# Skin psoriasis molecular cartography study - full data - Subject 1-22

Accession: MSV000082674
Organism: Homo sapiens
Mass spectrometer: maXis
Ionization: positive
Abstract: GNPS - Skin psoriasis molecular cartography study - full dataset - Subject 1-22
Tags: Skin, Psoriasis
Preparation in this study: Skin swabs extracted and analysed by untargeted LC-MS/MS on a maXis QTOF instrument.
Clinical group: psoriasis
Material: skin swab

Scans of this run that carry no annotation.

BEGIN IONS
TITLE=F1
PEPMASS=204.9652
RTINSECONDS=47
188.0694 100
146.0580 20
189.0718 19
181.9481 11
132.1282 5
END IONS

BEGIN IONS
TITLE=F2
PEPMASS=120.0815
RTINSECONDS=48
120.0816 100
103.0570 12
END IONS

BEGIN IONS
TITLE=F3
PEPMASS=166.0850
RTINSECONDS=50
166.0845 100
120.0805 87
149.0587 3
139.0892 2
131.0457 2
103.0558 2
121.0814 2
93.0713 2
84.9621 2
END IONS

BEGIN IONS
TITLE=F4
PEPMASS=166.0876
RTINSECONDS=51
166.0850 100
120.0809 85
121.0829 10
149.0581 6
103.0551 3
131.0446 2
93.0732 2
162.0078 2
END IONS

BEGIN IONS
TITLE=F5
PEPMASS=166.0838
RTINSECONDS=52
166.0853 100
120.0804 64
121.0835 7
149.0579 3
93.0715 3
107.0490 2
103.0559 2
162.0074 2
84.9601 2
150.0669 1
END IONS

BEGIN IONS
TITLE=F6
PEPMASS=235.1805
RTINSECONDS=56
235.1774 100
86.0991 16
105.0704 13
179.1095 12
212.9664 7
END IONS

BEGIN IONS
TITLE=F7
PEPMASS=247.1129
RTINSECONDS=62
214.1411 100
115.0733 93
223.9365 68
207.0601 48
231.0850 15
END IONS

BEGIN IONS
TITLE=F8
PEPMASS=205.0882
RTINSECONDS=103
188.0706 100
189.0765 21
159.0903 13
146.0582 11
170.0565 10
147.0596 5
160.0928 4
END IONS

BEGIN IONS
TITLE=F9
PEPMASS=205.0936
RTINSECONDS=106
188.0697 100
205.0965 27
189.0731 24
146.0607 11
163.9447 4
147.0664 4
177.0188 3
144.0778 2
END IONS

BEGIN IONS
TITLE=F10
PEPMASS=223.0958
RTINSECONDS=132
223.0924 100
187.1496 16
163.0744 14
161.8964 4
END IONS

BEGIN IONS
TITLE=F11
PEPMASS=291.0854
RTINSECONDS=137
123.0425 100
139.0405 96
291.0894 65
147.0426 44
165.0463 27
207.0637 25
273.0732 22
166.0571 20
226.9220 19
249.0782 19
187.0713 15
151.0355 14
228.0624 14
135.0823 13
161.0570 12
188.0762 12
255.0737 4
245.0607 3
END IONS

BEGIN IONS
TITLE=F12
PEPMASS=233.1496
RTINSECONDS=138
233.1483 100
113.0929 16
86.0952 14
154.1255 12
95.0857 11
156.0217 10
172.1342 9
115.0542 7
198.1271 7
179.9843 4
END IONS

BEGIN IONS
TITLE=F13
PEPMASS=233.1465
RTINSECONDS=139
233.1441 100
86.0984 38
217.1142 19
115.0705 19
114.0910 15
185.0826 14
205.0177 13
152.9329 12
198.1144 11
171.0284 6
END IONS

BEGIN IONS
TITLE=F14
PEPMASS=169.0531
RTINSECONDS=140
141.0559 100
109.0308 88
93.0751 59
125.0582 48
111.0433 44
END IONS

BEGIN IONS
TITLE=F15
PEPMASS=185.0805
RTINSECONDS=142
185.0786 100
154.0615 24
181.0108 11
153.0534 10
142.1245 7
170.0525 7
103.0519 6
154.8334 4
151.0304 4
END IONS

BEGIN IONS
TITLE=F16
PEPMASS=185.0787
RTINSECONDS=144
185.0815 100
153.0584 27
154.0596 23
156.0450 21
101.0634 12
124.0468 12
144.0422 11
116.9677 11
125.0681 9
126.0628 7
167.1054 4
END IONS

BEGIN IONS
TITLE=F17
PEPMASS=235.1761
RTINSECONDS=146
217.0947 100
86.0946 98
219.1048 98
179.0796 87
185.0776 76
139.0594 74
175.1104 74
END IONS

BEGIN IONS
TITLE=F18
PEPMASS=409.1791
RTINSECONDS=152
409.1844 100
203.0543 18
351.1832 11
216.9974 9
239.0817 9
407.1678 9
211.1115 8
407.2734 7
305.9623 6
225.1388 4
402.3781 4
405.7094 3
END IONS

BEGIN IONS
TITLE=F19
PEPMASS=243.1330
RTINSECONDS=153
243.1303 100
197.1273 20
132.1004 16
129.0689 7
86.0940 6
225.1261 6
84.0470 6
225.1753 5
175.0337 5
179.1034 5
218.0475 5
199.1190 5
177.1269 4
127.0742 3
197.0606 3
END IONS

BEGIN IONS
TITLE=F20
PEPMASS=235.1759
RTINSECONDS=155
235.1797 100
86.0959 15
195.0718 9
167.0690 9
201.0920 8
194.9825 7
END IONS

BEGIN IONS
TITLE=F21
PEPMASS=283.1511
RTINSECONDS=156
283.1486 100
265.1405 22
218.0709 15
186.0635 14
116.9843 12
257.1046 10
223.0982 10
215.0542 7
111.1253 5
137.9445 2
END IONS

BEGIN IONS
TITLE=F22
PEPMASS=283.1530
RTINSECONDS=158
283.1495 100
265.1362 11
154.0828 7
249.1216 7
198.1201 6
213.9324 6
256.9740 5
281.1336 5
187.0326 4
252.0762 4
266.2609 4
177.0914 4
181.0850 4
214.0527 4
167.0694 4
155.1416 4
265.1047 2
280.0720 2
277.8746 2
END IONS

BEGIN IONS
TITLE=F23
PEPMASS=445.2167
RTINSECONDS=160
265.1420 100
247.1340 22
266.1466 19
283.1520 15
193.0815 15
194.0856 11
131.0908 10
217.1189 9
443.2775 8
291.1870 7
199.1089 7
219.1296 6
189.0887 6
140.0631 5
409.1839 5
421.1206 4
248.1387 4
237.0691 4
264.0646 4
215.1408 4
230.1293 4
229.1313 4
END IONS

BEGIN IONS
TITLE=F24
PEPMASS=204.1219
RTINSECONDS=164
158.1133 100
186.1173 40
159.1337 28
142.8709 18
87.1040 17
141.0894 11
190.1843 10
159.1119 9
END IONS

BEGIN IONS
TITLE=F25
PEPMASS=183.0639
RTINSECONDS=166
155.0703 100
141.9592 53
123.0463 44
113.9581 37
159.9662 35
140.0480 25
177.9734 16
95.0558 14
156.9452 13
167.0007 12
155.1346 4
END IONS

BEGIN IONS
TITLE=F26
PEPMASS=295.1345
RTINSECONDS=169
295.1348 100
277.1221 56
231.1158 19
267.1406 14
279.1289 13
171.0715 12
207.0839 12
96.0915 11
182.9885 10
268.1428 9
278.1161 9
278.1497 9
167.0784 9
107.0452 7
213.0565 3
159.0871 2
END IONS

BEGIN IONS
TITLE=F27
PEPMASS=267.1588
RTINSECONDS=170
267.1551 100
249.1107 43
173.0561 7
250.1121 7
203.0699 7
160.0790 6
137.0671 6
221.0745 5
249.1446 5
157.0565 5
193.1443 5
170.0634 5
168.0553 5
159.0771 4
171.0807 4
237.1128 3
231.1408 3
199.0725 3
207.0968 3
220.1020 2
265.1413 1
END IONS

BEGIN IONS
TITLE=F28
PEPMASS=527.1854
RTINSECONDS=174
527.1778 100
525.2877 89
181.0491 46
343.0969 43
325.0873 27
183.0535 24
167.0615 23
124.0849 22
199.0577 21
299.0547 17
446.8432 16
358.0751 14
293.1301 14
87.0457 14
283.1051 14
381.1842 14
257.0734 13
215.1377 13
364.1331 13
225.1198 13
405.1216 13
309.1372 12
END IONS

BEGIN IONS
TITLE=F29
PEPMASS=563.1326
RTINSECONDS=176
563.1367 100
371.1163 23
481.1724 17
177.1151 17
181.0499 13
175.9873 12
560.3159 12
403.1560 11
277.0278 11
497.1732 10
319.1239 10
461.0252 10
168.0766 10
290.1549 10
433.0200 9
167.0693 9
436.2216 9
357.1655 9
221.1422 7
283.0165 7
479.1804 7
425.0985 7
END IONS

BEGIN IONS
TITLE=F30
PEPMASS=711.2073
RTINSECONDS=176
711.2056 100
549.1693 41
534.1227 11
551.1596 10
189.1082 9
550.1286 9
249.1015 9
413.2199 9
323.0736 8
338.0957 8
357.1593 8
246.0809 7
483.1397 7
293.0711 7
237.0249 7
365.0891 7
291.1163 7
494.1046 7
486.2523 6
467.2544 6
399.0582 6
477.1710 6
END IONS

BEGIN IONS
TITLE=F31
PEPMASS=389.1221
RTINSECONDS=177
389.1186 100
192.0412 19
149.0235 18
234.1032 18
309.1035 17
345.1727 16
219.1001 15
355.1104 13
165.0905 13
337.1982 13
220.0491 13
330.1020 13
303.0774 12
327.1954 11
345.0949 10
310.0720 9
341.1035 9
299.0924 8
272.2727 5
END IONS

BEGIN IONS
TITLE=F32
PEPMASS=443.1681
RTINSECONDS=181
443.1616 100
167.0697 29
284.0597 15
292.1570 15
365.1493 15
183.1534 14
181.0550 14
316.0791 13
384.0432 13
278.1110 13
303.0892 12
281.1130 12
233.1085 12
113.0884 11
301.1000 11
291.1075 10
295.1844 9
377.1238 9
401.1176 9
END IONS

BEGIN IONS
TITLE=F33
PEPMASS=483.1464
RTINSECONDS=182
181.0485 100
343.1023 13
182.0482 12
231.0625 7
199.0577 5
241.0697 5
421.2372 4
207.0622 4
481.2520 4
283.0752 4
169.0498 4
325.0959 4
301.0916 4
115.0743 4
267.0977 3
177.0581 3
313.0896 3
165.0549 3
171.0547 3
249.1148 3
191.0761 3
313.1099 3
END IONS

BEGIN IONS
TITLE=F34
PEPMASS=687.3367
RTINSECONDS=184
267.1556 100
268.1544 22
685.2133 8
359.1672 6
134.0871 6
267.1176 5
301.0809 5
177.0920 5
351.0649 5
343.1139 5
386.1348 4
249.1086 4
583.0826 4
307.1013 4
334.0488 4
205.0516 4
353.0670 4
222.1180 4
397.1920 4
269.1566 4
228.1098 3
326.1974 3
END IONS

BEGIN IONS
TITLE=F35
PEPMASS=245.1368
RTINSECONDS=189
245.1354 100
189.1117 22
242.0213 19
227.1302 16
125.0989 15
97.0992 12
160.9913 12
206.0112 11
209.1574 10
201.0776 7
191.0986 6
209.1190 4
161.9955 4
END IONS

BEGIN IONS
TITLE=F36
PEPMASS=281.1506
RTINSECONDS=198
281.1508 100
207.0329 81
107.0496 67
187.1128 53
181.0437 47
110.0567 45
133.0641 38
139.0616 38
177.0847 38
188.1135 38
146.0666 37
121.0985 36
112.0875 33
147.0845 33
159.0041 33
161.0888 29
121.0653 28
229.0518 27
251.0925 26
120.0921 25
245.1915 25
214.9934 24
END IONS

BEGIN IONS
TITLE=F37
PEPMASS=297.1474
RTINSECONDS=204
297.1439 100
279.1316 35
133.0612 25
195.0217 18
177.0987 18
234.1000 16
168.9871 16
231.0093 16
257.2427 15
262.0156 15
223.0792 15
109.0541 15
225.0889 14
239.0926 14
243.1714 13
191.1139 13
295.1900 13
233.0892 13
295.1481 13
224.0710 12
165.0913 12
197.0650 12
END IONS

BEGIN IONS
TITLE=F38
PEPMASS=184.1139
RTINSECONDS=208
184.1141 100
161.0964 42
168.0361 22
96.0112 20
168.1026 19
171.0075 18
179.1097 18
127.0701 14
95.0883 12
113.9609 11
167.1127 11
155.9345 7
END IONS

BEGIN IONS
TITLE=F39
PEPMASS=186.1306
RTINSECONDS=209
186.1316 100
163.1160 59
145.0985 23
181.1250 18
99.0632 16
181.9582 15
163.0317 12
85.0704 11
127.0933 11
182.1209 10
80.0298 9
184.1197 9
176.0694 3
END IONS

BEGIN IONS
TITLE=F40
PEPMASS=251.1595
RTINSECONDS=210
251.1613 100
152.0193 18
163.1157 13
109.0611 12
203.1000 11
233.1536 9
233.0602 8
162.1343 8
124.8829 4
89.9844 4
196.9012 2
END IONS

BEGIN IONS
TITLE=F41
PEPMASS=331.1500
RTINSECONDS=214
287.1278 100
253.0817 69
313.1480 60
137.0599 51
151.0751 48
277.1856 44
255.0952 37
331.1545 37
178.0742 33
182.1044 32
162.1407 31
248.0783 31
177.0841 30
221.0600 30
174.0740 29
314.1854 29
239.1091 27
181.0482 25
265.0696 24
289.1294 24
239.0641 24
271.0921 24
END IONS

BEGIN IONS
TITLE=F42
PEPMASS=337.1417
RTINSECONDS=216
337.1369 100
335.1110 26
209.0822 24
166.1026 21
335.1817 19
277.1947 16
223.0916 15
246.1279 13
171.0614 7
END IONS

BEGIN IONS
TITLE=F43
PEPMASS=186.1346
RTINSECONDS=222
163.1158 100
181.1231 35
145.1003 21
182.1353 10
149.0887 9
98.9998 9
126.9685 9
75.0221 9
167.1008 9
177.0153 8
127.0905 7
125.9907 7
154.0551 7
177.1295 7
164.1155 7
181.0497 6
181.9745 4
170.0540 4
165.0894 3
107.0534 2
END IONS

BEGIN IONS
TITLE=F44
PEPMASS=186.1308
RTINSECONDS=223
163.1130 100
164.1202 24
120.0462 16
145.1075 14
127.0937 12
79.0211 11
113.0623 11
142.9667 10
181.1224 9
89.0625 6
101.9852 6
89.0537 4
158.0147 3
104.9882 2
END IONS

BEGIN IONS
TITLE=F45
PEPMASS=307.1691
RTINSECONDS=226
107.0513 100
131.0483 82
173.0956 80
159.0789 70
185.1313 50
187.1097 42
209.0860 36
236.0703 35
175.1134 33
139.1095 32
121.0663 30
171.0792 28
159.1209 27
97.0664 26
165.1244 26
264.8743 26
269.1690 24
238.0327 24
289.2130 22
305.1338 22
177.0561 22
213.1207 22
END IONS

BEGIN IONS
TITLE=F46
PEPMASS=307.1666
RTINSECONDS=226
159.0845 100
213.1167 98
148.9434 92
177.0241 77
269.0746 76
132.0538 74
161.0930 73
271.1689 70
173.0929 67
253.0751 62
167.0669 58
107.0456 56
305.1549 56
150.0344 51
289.1805 51
225.0296 48
158.0725 46
290.2727 44
159.0581 38
197.1128 37
137.0960 35
END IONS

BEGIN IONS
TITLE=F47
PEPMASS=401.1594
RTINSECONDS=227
217.0836 100
330.1030 59
401.1642 53
167.0670 46
383.1401 36
247.0685 36
173.0558 30
159.0834 29
351.1210 27
232.1023 25
163.0321 24
181.0836 24
207.0937 23
307.0876 23
243.0413 22
168.0566 22
237.0404 22
177.0508 21
286.0785 21
399.2006 21
191.0803 21
292.0684 21
END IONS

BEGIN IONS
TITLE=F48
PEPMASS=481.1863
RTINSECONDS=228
441.1546 100
481.1879 31
442.1479 18
167.0681 14
265.1007 12
266.1095 8
349.1880 8
161.0628 7
479.1872 7
479.2608 7
181.0451 7
279.1142 7
185.0486 7
223.0906 6
153.0904 6
479.1547 6
200.9843 6
173.0582 6
195.0673 5
377.1477 5
340.1406 5
464.0847 5
END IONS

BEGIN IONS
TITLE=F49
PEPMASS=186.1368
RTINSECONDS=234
163.1131 100
181.1222 57
182.1278 16
107.0517 9
127.0924 8
159.9991 7
163.9358 7
99.0610 7
83.0905 6
125.9877 5
164.1236 4
145.1049 3
END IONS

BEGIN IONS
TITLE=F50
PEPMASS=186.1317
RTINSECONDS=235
163.1156 100
186.1284 78
127.0944 17
181.1175 16
164.1192 9
182.1293 7
168.1033 6
95.0191 5
135.0862 5
146.1079 5
99.0614 4
111.0440 4
145.1047 3
181.9540 3
END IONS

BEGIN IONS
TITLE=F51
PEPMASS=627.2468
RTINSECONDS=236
209.0796 100
191.0718 40
210.0835 35
181.0847 31
181.0469 27
167.0657 16
325.1081 14
335.2186 13
418.1575 12
125.0598 11
207.0627 11
226.0620 11
86.0983 11
173.0556 11
177.0560 11
182.0641 11
301.0998 10
357.1205 10
195.0629 10
163.0738 10
267.0929 10
154.0945 10
END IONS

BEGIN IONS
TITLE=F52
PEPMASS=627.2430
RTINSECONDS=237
209.0796 100
191.0680 21
181.0515 18
210.0824 14
263.0946 9
385.1287 9
387.1466 9
149.0597 9
417.1447 8
367.1278 8
167.0719 7
181.0844 7
195.0583 7
161.0592 7
176.0450 6
368.1160 6
163.0721 6
177.0551 6
470.1558 6
224.0915 5
504.1525 5
245.9415 5
END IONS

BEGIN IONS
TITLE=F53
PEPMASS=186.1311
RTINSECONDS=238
163.1140 100
186.1303 92
181.1251 30
164.1093 9
127.0939 7
121.0673 7
99.0657 7
135.0822 6
128.1001 5
146.0999 5
107.0510 4
141.9615 4
145.1040 4
139.0841 3
END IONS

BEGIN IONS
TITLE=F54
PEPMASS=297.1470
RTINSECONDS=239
279.1382 100
237.0929 73
99.0825 60
219.0821 54
255.0616 50
195.0766 49
218.0983 39
190.0749 35
280.1360 34
124.0560 33
239.0466 32
278.1401 32
208.1712 30
261.1288 30
269.0804 28
278.2947 28
155.1039 27
238.0887 27
181.1023 26
251.1443 26
199.0833 25
223.0657 24
END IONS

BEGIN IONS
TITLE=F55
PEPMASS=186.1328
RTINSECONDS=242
163.1147 100
186.1293 82
181.1246 63
164.1160 19
127.0936 15
182.1260 14
145.1011 8
121.0710 5
93.0346 5
79.0182 4
89.0413 4
163.9408 3
162.9428 3
END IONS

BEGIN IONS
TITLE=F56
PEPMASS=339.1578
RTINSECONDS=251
339.1602 100
243.1077 39
321.1489 36
203.1035 33
204.1176 30
229.1009 23
337.2070 20
176.0464 20
251.1095 19
99.0433 18
311.1575 18
263.0760 17
121.0647 15
201.0841 14
236.9246 14
233.1155 13
246.1044 13
202.0820 12
262.2231 11
279.8730 10
295.1200 10
320.1997 10
END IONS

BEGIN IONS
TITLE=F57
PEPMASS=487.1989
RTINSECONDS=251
325.1425 100
326.1431 29
177.0566 11
133.0649 6
178.0605 5
327.1515 5
485.2348 4
108.0500 4
231.1397 4
193.0876 3
171.0769 3
179.0640 3
205.0785 3
185.0921 3
147.0520 3
442.2421 3
169.0021 2
191.0756 2
487.2012 2
163.0455 2
END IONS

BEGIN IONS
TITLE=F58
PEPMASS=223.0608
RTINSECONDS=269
199.9926 100
190.9974 94
208.0274 71
200.9946 44
133.1151 24
END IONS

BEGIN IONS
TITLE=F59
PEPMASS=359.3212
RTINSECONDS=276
240.2294 100
359.3247 58
241.2339 21
183.1744 5
120.0990 4
273.2194 2
229.1828 2
136.0039 2
END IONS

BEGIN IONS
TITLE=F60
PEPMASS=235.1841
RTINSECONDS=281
219.0663 100
86.0956 71
219.1497 70
212.8107 25
END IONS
